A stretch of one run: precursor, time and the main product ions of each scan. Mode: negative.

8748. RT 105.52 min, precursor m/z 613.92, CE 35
m/z | 599.96 | 595.62 | 590.14 | 587.84 | 586.87 | 576.61 | 570.81 | 569.54 | 567.68 | 523.75
rel_int | 29 | 38 | 17 | 18 | 47 | 24 | 40 | 100 | 16 | 18

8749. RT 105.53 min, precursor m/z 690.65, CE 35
m/z | 668.13 | 663.07 | 659.72 | 648.59 | 647.50 | 646.61 | 644.48 | 619.81 | 617.64 | 616.55
rel_int | 40 | 53 | 22 | 25 | 50 | 100 | 23 | 31 | 33 | 31

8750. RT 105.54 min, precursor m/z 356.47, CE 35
m/z | 338.84 | 337.82 | 329.90 | 328.86 | 327.93 | 326.93 | 312.80 | 311.82 | 309.97 | 209.95
rel_int | 33 | 70 | 41 | 27 | 19 | 19 | 93 | 100 | 12 | 15

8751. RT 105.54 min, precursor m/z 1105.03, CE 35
m/z | 1086.45 | 1085.65 | 1077.23 | 1065.98 | 1060.21 | 1044.13 | 1042.58 | 1032.56 | 1012.62 | 794.00
rel_int | 17 | 100 | 25 | 28 | 31 | 21 | 24 | 29 | 27 | 18

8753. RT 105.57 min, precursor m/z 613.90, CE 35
m/z | 595.55 | 591.01 | 586.06 | 572.64 | 570.64 | 569.73 | 567.72 | 542.41 | 539.65 | 523.72
rel_int | 79 | 59 | 65 | 36 | 58 | 100 | 32 | 46 | 24 | 31

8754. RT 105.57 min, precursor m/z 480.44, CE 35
m/z | 471.07 | 466.49 | 462.81 | 461.90 | 459.95 | 453.78 | 452.79 | 451.91 | 436.86 | 435.69
rel_int | 22 | 69 | 78 | 98 | 25 | 46 | 41 | 37 | 53 | 100

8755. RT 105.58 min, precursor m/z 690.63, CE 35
m/z | 681.13 | 679.80 | 671.90 | 668.49 | 663.67 | 654.66 | 646.55 | 645.36 | 633.76 | 493.71
rel_int | 45 | 23 | 100 | 26 | 41 | 77 | 50 | 25 | 26 | 22

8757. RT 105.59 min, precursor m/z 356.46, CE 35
m/z | 347.75 | 346.79 | 338.89 | 337.79 | 329.43 | 327.89 | 311.97 | 309.90 | 284.83 | 284.00
rel_int | 21 | 20 | 33 | 100 | 25 | 23 | 44 | 22 | 24 | 25

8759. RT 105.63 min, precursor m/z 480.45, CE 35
m/z | 480.44 | 471.14 | 462.73 | 461.69 | 458.26 | 453.64 | 444.81 | 444.06 | 439.91 | 437.80
rel_int | 25 | 40 | 25 | 97 | 100 | 47 | 29 | 65 | 19 | 21

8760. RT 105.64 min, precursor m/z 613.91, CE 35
m/z | 599.74 | 598.37 | 595.66 | 591.84 | 587.49 | 582.51 | 580.76 | 571.59 | 559.39 | 520.16
rel_int | 44 | 37 | 27 | 83 | 29 | 79 | 46 | 31 | 100 | 34

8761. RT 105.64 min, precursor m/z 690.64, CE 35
m/z | 690.55 | 682.07 | 676.00 | 672.61 | 668.40 | 659.23 | 654.84 | 654.07 | 646.48 | 637.50
rel_int | 16 | 19 | 25 | 49 | 36 | 26 | 42 | 14 | 100 | 27

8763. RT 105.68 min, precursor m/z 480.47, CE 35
m/z | 471.16 | 466.32 | 462.86 | 457.92 | 453.84 | 453.04 | 444.82 | 443.68 | 438.33 | 407.62
rel_int | 100 | 89 | 52 | 61 | 87 | 63 | 40 | 41 | 79 | 46

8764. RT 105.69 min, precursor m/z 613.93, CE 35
m/z | 613.57 | 604.52 | 600.80 | 599.90 | 592.29 | 583.83 | 578.68 | 571.61 | 569.31 | 566.71
rel_int | 25 | 51 | 28 | 24 | 50 | 29 | 100 | 21 | 31 | 19

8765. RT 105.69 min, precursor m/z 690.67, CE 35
m/z | 676.49 | 675.20 | 671.35 | 668.04 | 666.26 | 664.59 | 647.46 | 637.54 | 624.77 | 583.35
rel_int | 65 | 83 | 57 | 50 | 63 | 50 | 59 | 75 | 58 | 100

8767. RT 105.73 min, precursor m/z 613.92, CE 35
m/z | 604.28 | 591.29 | 586.26 | 577.80 | 570.60 | 569.64 | 563.55 | 560.49 | 557.61 | 542.60
rel_int | 100 | 34 | 35 | 20 | 20 | 34 | 18 | 17 | 24 | 18

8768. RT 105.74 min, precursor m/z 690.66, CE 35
m/z | 673.12 | 668.18 | 666.26 | 663.31 | 655.03 | 654.11 | 647.50 | 634.67 | 627.58 | 523.14
rel_int | 49 | 34 | 22 | 61 | 52 | 44 | 100 | 32 | 31 | 23

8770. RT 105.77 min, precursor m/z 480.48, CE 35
m/z | 462.83 | 436.67 | 435.84 | 434.76 | 433.68 | 391.89 | 373.77 | 336.82 | 334.83 | 333.84
rel_int | 10 | 82 | 90 | 11 | 17 | 17 | 36 | 28 | 100 | 31

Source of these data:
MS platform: LTQ-FT (Thermo Fisher Scientific)
Sample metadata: a blank or control run
Data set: LC-MS analysis of parsley
Accession: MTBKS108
